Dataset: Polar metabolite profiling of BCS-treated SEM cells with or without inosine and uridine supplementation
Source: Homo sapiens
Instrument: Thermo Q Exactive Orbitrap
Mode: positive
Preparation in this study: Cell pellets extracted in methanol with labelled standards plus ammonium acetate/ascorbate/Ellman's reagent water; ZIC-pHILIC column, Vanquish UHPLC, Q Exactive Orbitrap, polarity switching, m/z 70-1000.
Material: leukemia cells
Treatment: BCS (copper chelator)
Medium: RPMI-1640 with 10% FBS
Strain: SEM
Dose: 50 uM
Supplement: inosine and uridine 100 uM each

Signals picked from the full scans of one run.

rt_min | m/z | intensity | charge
0.21 | 253.104 | 2.6e6 | -
0.27 | 269.099 | 1.3e7 | -
0.37 | 270.102 | 2.4e6 | -
0.49 | 274.274 | 8.5e5 | 1
1.53 | 130.159 | 1.2e6 | -
1.81 | 902.570 | 9.1e5 | 1
1.83 | 618.067 | 1.3e6 | -
1.85 | 674.285 | 1.1e6 | -
1.85 | 559.701 | 8.1e5 | -
1.87 | 588.717 | 1.6e6 | 3
1.87 | 854.570 | 1.0e6 | 2
1.89 | 675.438 | 4.0e6 | 2
1.89 | 653.927 | 2.1e6 | 2
1.89 | 603.058 | 1.8e6 | 3
1.89 | 559.367 | 1.7e6 | -
1.89 | 691.433 | 1.5e6 | 2
1.89 | 689.453 | 1.2e6 | -
1.89 | 529.682 | 1.1e6 | 3
1.89 | 468.818 | 8.1e5 | -
1.91 | 811.602 | 7.1e6 | -
1.91 | 391.284 | 6.3e6 | -
1.91 | 785.503 | 5.1e6 | -
1.91 | 832.586 | 3.8e6 | -
1.91 | 829.530 | 3.4e6 | -
1.91 | 835.603 | 2.4e6 | -
1.91 | 573.707 | 2.0e6 | 3
1.91 | 698.457 | 1.8e6 | -
1.91 | 837.617 | 1.8e6 | -
1.91 | 544.357 | 1.6e6 | 3
1.91 | 799.520 | 1.5e6 | 1
1.91 | 755.994 | 1.3e6 | -
1.91 | 733.482 | 1.3e6 | -
1.91 | 711.468 | 1.2e6 | 2
1.91 | 788.541 | 1.2e6 | -
1.91 | 895.570 | 1.0e6 | 2
1.91 | 822.034 | 1.0e6 | 2
1.91 | 779.485 | 9.6e5 | -
1.91 | 618.401 | 8.2e5 | -
1.93 | 784.582 | 7.1e6 | -
1.93 | 759.570 | 6.6e6 | -
1.93 | 763.490 | 6.1e6 | 2
1.93 | 809.587 | 5.9e6 | -
1.93 | 697.451 | 5.1e6 | 2
1.93 | 851.542 | 2.4e6 | 2
1.93 | 874.570 | 2.2e6 | -
1.93 | 631.412 | 2.2e6 | 1
1.93 | 588.383 | 1.7e6 | 1
1.93 | 874.057 | 1.5e6 | -
1.93 | 773.586 | 1.3e6 | -
1.93 | 792.591 | 1.3e6 | -
1.93 | 735.460 | 1.3e6 | 2
1.93 | 704.523 | 1.1e6 | -
1.93 | 617.733 | 1.1e6 | -
1.93 | 705.449 | 1.1e6 | 2
1.93 | 749.474 | 1.0e6 | 2
1.93 | 796.582 | 9.9e5 | 1
1.93 | 787.526 | 9.6e5 | -
1.93 | 603.727 | 9.0e5 | -
1.93 | 490.831 | 9.0e5 | -
1.93 | 667.441 | 9.0e5 | -
1.93 | 762.525 | 8.7e5 | -
1.93 | 793.501 | 8.4e5 | 2
1.95 | 732.552 | 1.7e7 | -
1.95 | 782.567 | 7.5e6 | 1
1.95 | 741.478 | 5.8e6 | 2
1.95 | 719.465 | 5.5e6 | 2
1.95 | 807.517 | 4.4e6 | 2
1.95 | 904.588 | 3.6e6 | 1
1.95 | 806.568 | 3.6e6 | 1
1.95 | 653.426 | 3.0e6 | 1
1.95 | 730.537 | 2.3e6 | 1
1.95 | 627.533 | 2.2e6 | 1
1.95 | 744.589 | 2.0e6 | 1
1.95 | 756.551 | 1.8e6 | 1
1.95 | 512.343 | 1.6e6 | -
1.95 | 713.446 | 1.5e6 | 1
1.95 | 574.376 | 1.4e6 | -
1.95 | 609.399 | 1.3e6 | 2
1.95 | 669.421 | 1.3e6 | 2
1.95 | 727.462 | 1.2e6 | 2
1.95 | 757.472 | 1.2e6 | 2
1.95 | 771.487 | 1.2e6 | 2
1.95 | 962.622 | 1.1e6 | -
1.95 | 647.411 | 1.1e6 | 2
1.95 | 81.394 | 8.3e5 | -
1.96 | 787.602 | 1.7e7 | -
1.96 | 790.557 | 5.1e6 | 1
1.96 | 830.032 | 2.9e6 | 1
1.96 | 833.589 | 1.9e6 | -
1.96 | 795.607 | 1.8e6 | -
1.96 | 724.526 | 1.7e6 | -
1.96 | 777.506 | 1.5e6 | 2
1.96 | 780.550 | 1.5e6 | 1
1.96 | 745.556 | 1.5e6 | -
1.96 | 392.287 | 1.4e6 | -
1.96 | 887.565 | 1.3e6 | -
1.96 | 821.533 | 1.3e6 | 1
1.96 | 718.536 | 1.3e6 | 1
1.96 | 770.601 | 1.1e6 | 1
1.96 | 716.557 | 1.1e6 | -
1.96 | 820.619 | 8.5e5 | -
1.96 | 856.583 | 8.2e5 | -
1.98 | 836.613 | 3.5e6 | -
1.98 | 774.598 | 2.8e6 | 1
1.98 | 184.073 | 2.1e6 | -
1.98 | 701.556 | 1.6e6 | -
1.98 | 838.627 | 1.6e6 | -
1.98 | 770.563 | 1.3e6 | 1
1.98 | 650.437 | 8.7e5 | -
2.00 | 810.598 | 1.4e7 | -
2.00 | 733.556 | 7.3e6 | -
2.00 | 718.573 | 2.7e6 | 1
2.00 | 768.587 | 2.6e6 | 1
2.00 | 814.630 | 2.5e6 | 1
2.00 | 702.499 | 1.3e6 | -
2.00 | 572.021 | 1.2e6 | -
2.00 | 352.160 | 1.1e6 | -
2.00 | 683.435 | 1.1e6 | -
2.00 | 586.696 | 8.9e5 | -
2.00 | 689.956 | 8.1e5 | 2
2.02 | 442.037 | 9.9e7 | 1
2.02 | 760.582 | 5.1e7 | 1
2.02 | 786.598 | 3.5e7 | -
2.02 | 703.573 | 1.5e7 | 1
2.02 | 808.583 | 1.2e7 | -
2.02 | 734.567 | 5.8e6 | 1
2.02 | 746.568 | 5.7e6 | 1
2.02 | 812.612 | 4.9e6 | 1
2.02 | 706.536 | 4.5e6 | 1
2.02 | 406.999 | 4.3e6 | 1
2.02 | 786.005 | 4.3e6 | 2
2.02 | 834.601 | 4.2e6 | -
2.02 | 785.586 | 3.6e6 | -
2.02 | 796.619 | 3.5e6 | 1
2.02 | 794.603 | 3.3e6 | -
2.02 | 84.508 | 2.6e6 | -
2.02 | 747.608 | 2.5e6 | -
2.02 | 830.540 | 2.4e6 | 1
2.02 | 559.032 | 2.2e6 | -
2.02 | 866.035 | 2.1e6 | 1
2.02 | 873.556 | 1.9e6 | -
2.02 | 87.399 | 1.7e6 | -
2.02 | 918.597 | 1.5e6 | 1
2.02 | 468.316 | 1.5e6 | -
2.02 | 862.624 | 1.4e6 | -
2.02 | 631.914 | 1.4e6 | -
2.02 | 766.572 | 1.4e6 | 1
2.02 | 378.968 | 1.4e6 | -
2.02 | 750.539 | 1.2e6 | -
2.02 | 783.475 | 1.2e6 | -
2.02 | 733.982 | 1.1e6 | 2
2.02 | 84.620 | 1.1e6 | -
2.02 | 792.555 | 1.1e6 | -
2.02 | 713.948 | 9.8e5 | -
2.02 | 875.574 | 9.7e5 | 1
2.02 | 917.582 | 9.1e5 | -
2.02 | 805.490 | 8.9e5 | -
2.02 | 779.987 | 8.1e5 | -
2.04 | 474.009 | 1.2e7 | 1
2.04 | 425.010 | 4.0e6 | 1
2.04 | 744.552 | 3.1e6 | -
2.04 | 752.556 | 3.0e6 | 1
2.04 | 772.582 | 2.7e6 | -
2.04 | 766.535 | 2.1e6 | 1
2.04 | 870.993 | 1.9e6 | 1
2.04 | 774.634 | 1.8e6 | -
2.04 | 826.497 | 1.5e6 | 2
2.04 | 720.587 | 1.4e6 | 1
2.04 | 813.681 | 1.4e6 | -
2.04 | 800.020 | 1.2e6 | -
2.04 | 746.526 | 9.4e5 | -
2.04 | 725.529 | 8.2e5 | -
2.06 | 788.613 | 2.5e7 | 1
2.06 | 758.567 | 1.4e7 | -
2.06 | 768.551 | 5.4e6 | 1
2.06 | 446.992 | 5.3e6 | 1
2.06 | 542.671 | 1.5e6 | -
2.06 | 87.623 | 1.1e6 | -
2.06 | 675.541 | 8.3e5 | -
2.06 | 446.303 | 8.3e5 | -
2.08 | 746.604 | 5.1e6 | -
2.08 | 487.299 | 1.8e6 | -
2.08 | 772.619 | 1.6e6 | 1
2.08 | 755.493 | 1.6e6 | -
2.08 | 490.330 | 1.5e6 | -
2.08 | 534.356 | 1.2e6 | -
2.08 | 748.615 | 1.2e6 | 1
2.08 | 912.536 | 1.2e6 | -
2.08 | 794.565 | 9.8e5 | -
2.10 | 393.285 | 1.4e7 | 1
2.10 | 470.068 | 1.3e7 | 1
2.10 | 738.447 | 5.9e6 | 2
2.10 | 760.460 | 4.4e6 | 2
2.10 | 498.310 | 2.7e6 | 3
2.10 | 513.320 | 2.1e6 | -
2.10 | 868.509 | 2.1e6 | 1
2.10 | 804.486 | 2.0e6 | 2
2.10 | 651.899 | 1.3e6 | -
2.10 | 571.686 | 9.7e5 | -
2.12 | 650.395 | 1.0e7 | 2
2.12 | 672.408 | 9.6e6 | 2
2.12 | 694.420 | 9.0e6 | 2
2.12 | 606.369 | 8.2e6 | 2
2.12 | 736.431 | 7.1e6 | 1
2.12 | 716.433 | 6.6e6 | 2
2.12 | 376.259 | 6.3e6 | 1
2.12 | 780.457 | 4.8e6 | 1
2.12 | 824.483 | 3.8e6 | 1
2.12 | 443.272 | 3.4e6 | 2
2.12 | 782.472 | 2.8e6 | 2
2.12 | 527.661 | 2.4e6 | 3
2.12 | 434.312 | 2.4e6 | -
2.12 | 557.011 | 1.6e6 | -
2.12 | 483.969 | 1.5e6 | -
2.12 | 327.008 | 1.3e6 | -
2.12 | 368.719 | 1.2e6 | -
2.12 | 513.654 | 9.4e5 | -
2.12 | 800.613 | 9.3e5 | -
2.12 | 384.295 | 9.1e5 | -
2.12 | 543.005 | 9.0e5 | -
2.12 | 400.253 | 8.8e5 | -
2.12 | 775.638 | 8.6e5 | -
2.12 | 748.577 | 8.4e5 | -
2.12 | 814.685 | 8.4e5 | -
2.14 | 518.318 | 2.5e6 | -
2.14 | 740.463 | 1.7e6 | -
2.14 | 312.325 | 1.6e6 | -
2.14 | 468.959 | 1.1e6 | -
2.16 | 377.233 | 4.1e6 | 2
2.16 | 652.411 | 3.7e6 | -
2.16 | 542.336 | 1.9e6 | -
2.16 | 379.248 | 1.5e6 | 2
2.16 | 401.262 | 1.2e6 | -
2.16 | 462.966 | 1.2e6 | -
2.16 | 784.488 | 9.6e5 | -
2.17 | 226.180 | 2.8e7 | 1
2.17 | 244.190 | 1.6e7 | 1
2.17 | 628.381 | 9.2e6 | 2
2.17 | 335.105 | 6.0e6 | 1
2.17 | 399.247 | 5.9e6 | 2
2.17 | 421.259 | 5.1e6 | -
2.17 | 160.043 | 4.4e6 | -
2.17 | 465.285 | 2.9e6 | 2
2.17 | 651.398 | 2.6e6 | -
2.17 | 696.436 | 2.5e6 | -
2.17 | 524.371 | 2.3e6 | 1
2.17 | 176.071 | 2.2e6 | -
2.17 | 496.339 | 2.0e6 | -
2.17 | 607.372 | 1.9e6 | -
2.17 | 180.175 | 1.3e6 | -
2.17 | 528.329 | 1.2e6 | -
2.17 | 586.362 | 9.4e5 | -
2.17 | 695.924 | 9.2e5 | -
2.17 | 870.521 | 8.8e5 | -
2.17 | 487.801 | 8.5e5 | -
2.19 | 648.379 | 1.2e7 | 1
2.19 | 692.404 | 9.9e6 | 1
2.19 | 584.356 | 6.4e6 | 2
2.19 | 562.343 | 5.1e6 | 2
2.19 | 512.985 | 2.7e6 | -
2.19 | 695.423 | 2.6e6 | -
2.19 | 198.185 | 1.7e6 | -
2.19 | 557.346 | 1.2e6 | 3
2.19 | 357.235 | 1.2e6 | 2
2.19 | 346.706 | 1.0e6 | -
2.19 | 229.199 | 9.3e5 | -
2.19 | 208.169 | 8.7e5 | -
2.21 | 604.354 | 1.2e7 | 1
2.21 | 564.358 | 6.2e6 | 1
2.21 | 355.219 | 2.2e6 | 2
2.21 | 483.634 | 1.6e6 | -
2.21 | 309.227 | 1.5e6 | -
2.21 | 518.819 | 1.3e6 | -
2.21 | 329.005 | 1.2e6 | -
2.21 | 509.312 | 1.0e6 | -
2.21 | 498.979 | 1.0e6 | -
2.21 | 474.291 | 9.7e5 | -
2.23 | 560.327 | 9.7e6 | 1
2.23 | 212.164 | 8.6e6 | 1
2.23 | 608.385 | 4.9e6 | 1
2.23 | 540.330 | 4.1e6 | 2
2.23 | 230.175 | 3.7e6 | 1
2.23 | 163.075 | 1.3e6 | -
2.23 | 371.326 | 9.5e5 | -
2.25 | 520.333 | 5.9e6 | 1
2.25 | 421.761 | 1.8e6 | 2
2.25 | 496.304 | 1.7e6 | 2
2.25 | 423.275 | 1.0e6 | -
2.25 | 469.293 | 8.6e5 | 3
2.27 | 516.301 | 7.9e6 | 1
2.27 | 476.306 | 5.7e6 | 1
2.27 | 432.280 | 4.7e6 | 1
2.27 | 343.295 | 3.7e6 | 1
2.27 | 251.185 | 2.3e6 | -
2.27 | 240.162 | 1.3e6 | -
2.27 | 214.180 | 1.1e6 | -
2.27 | 295.211 | 1.1e6 | -
2.29 | 241.170 | 7.7e6 | 1
2.29 | 472.275 | 5.5e6 | 1
2.29 | 198.149 | 5.5e6 | 1
2.29 | 388.253 | 4.0e6 | 1
2.29 | 149.060 | 3.1e6 | -
2.29 | 428.248 | 2.5e6 | 1
2.29 | 216.159 | 1.7e6 | -
2.29 | 216.196 | 1.3e6 | -
2.29 | 258.169 | 1.2e6 | -
2.29 | 237.169 | 8.7e5 | -
2.31 | 344.227 | 2.7e6 | -
2.31 | 260.185 | 9.9e5 | -
2.37 | 300.201 | 2.5e6 | 1
2.37 | 171.149 | 1.8e6 | -
2.37 | 283.175 | 1.7e6 | 1
2.39 | 239.066 | 2.9e6 | 1
2.39 | 287.232 | 1.2e6 | -
2.39 | 193.143 | 9.2e5 | -
2.40 | 184.133 | 1.2e6 | -
2.44 | 239.149 | 1.1e7 | 1
2.44 | 256.175 | 2.4e6 | -
2.46 | 521.083 | 5.1e6 | 1
2.50 | 192.159 | 1.1e6 | -
2.52 | 195.123 | 1.6e7 | 1
2.52 | 133.086 | 8.7e5 | -
2.54 | 124.087 | 6.1e6 | -
2.56 | 212.149 | 9.5e5 | -
2.58 | 114.091 | 2.6e6 | -
2.58 | 417.020 | 8.6e5 | 1
2.60 | 170.117 | 2.9e6 | 1
2.60 | 188.128 | 8.4e5 | -
2.62 | 167.081 | 2.6e6 | 1
2.62 | 142.123 | 8.7e5 | -
2.71 | 151.096 | 5.9e6 | 1
2.71 | 168.123 | 1.4e6 | -
2.79 | 170.045 | 1.5e6 | -
2.81 | 246.170 | 1.1e6 | -
2.81 | 188.055 | 9.6e5 | -
2.85 | 355.063 | 8.5e5 | -
2.92 | 878.876 | 9.4e5 | 1
2.92 | 873.920 | 9.0e5 | 1
2.94 | 466.907 | 2.1e6 | 1
2.96 | 450.933 | 9.6e6 | 1
2.98 | 123.055 | 2.3e6 | 1
3.00 | 477.950 | 3.4e6 | 1
3.06 | 232.154 | 6.3e6 | 1
3.06 | 165.048 | 1.1e6 | -
3.08 | 289.091 | 7.9e6 | 1
3.08 | 127.039 | 6.4e6 | 1
3.08 | 353.116 | 1.8e6 | 1
3.13 | 257.076 | 5.4e6 | -
3.13 | 239.066 | 2.0e6 | 1
3.15 | 446.010 | 8.9e5 | -
3.17 | 185.092 | 5.7e6 | 1
3.19 | 445.977 | 1.3e8 | 1
3.19 | 410.940 | 1.9e6 | -
3.21 | 220.118 | 9.6e6 | -
3.21 | 647.457 | 7.5e6 | 1
3.27 | 221.121 | 1.0e6 | 1
3.33 | 170.081 | 2.3e6 | 1
3.38 | 343.113 | 8.9e5 | 1
3.42 | 118.086 | 2.0e6 | -
3.61 | 180.087 | 4.7e6 | 1
3.69 | 136.062 | 3.6e6 | -
3.71 | 130.159 | 2.5e6 | -
3.75 | 143.081 | 1.3e6 | 1
3.75 | 117.085 | 9.0e5 | -
3.77 | 130.159 | 2.6e6 | -
3.82 | 136.062 | 6.2e6 | 1
3.82 | 114.066 | 1.9e6 | -
3.84 | 176.113 | 1.7e7 | -
3.84 | 166.086 | 1.1e7 | 1
3.84 | 175.110 | 1.6e6 | -
3.84 | 124.087 | 1.1e6 | -
3.86 | 255.043 | 9.3e5 | -
3.88 | 470.068 | 4.8e6 | -
3.88 | 663.452 | 1.0e6 | 1
3.88 | 680.478 | 8.5e5 | 1
3.90 | 129.104 | 1.0e7 | -
3.90 | 120.081 | 5.2e6 | -
3.90 | 172.106 | 1.7e6 | -
3.92 | 117.085 | 3.6e6 | -
3.96 | 289.055 | 4.0e6 | -
3.96 | 89.997 | 9.5e5 | -
3.96 | 128.101 | 8.6e5 | -
4.00 | 136.062 | 3.4e6 | -
4.00 | 130.159 | 3.0e6 | -
4.00 | 126.101 | 9.7e5 | -
4.04 | 120.081 | 4.1e6 | -
4.05 | 663.453 | 9.6e5 | -
4.05 | 124.087 | 8.6e5 | -
4.09 | 132.102 | 4.1e6 | -
4.13 | 139.119 | 3.9e6 | -
4.21 | 92.110 | 1.1e6 | -
4.27 | 86.096 | 3.2e6 | -
4.27 | 137.046 | 3.2e6 | -
4.27 | 148.060 | 9.1e5 | -
4.28 | 204.123 | 2.6e6 | 1
4.30 | 92.110 | 1.6e6 | -
4.30 | 120.065 | 9.1e5 | -
4.32 | 132.102 | 1.4e7 | -
4.32 | 86.096 | 3.9e6 | -
4.32 | 137.046 | 3.4e6 | 1
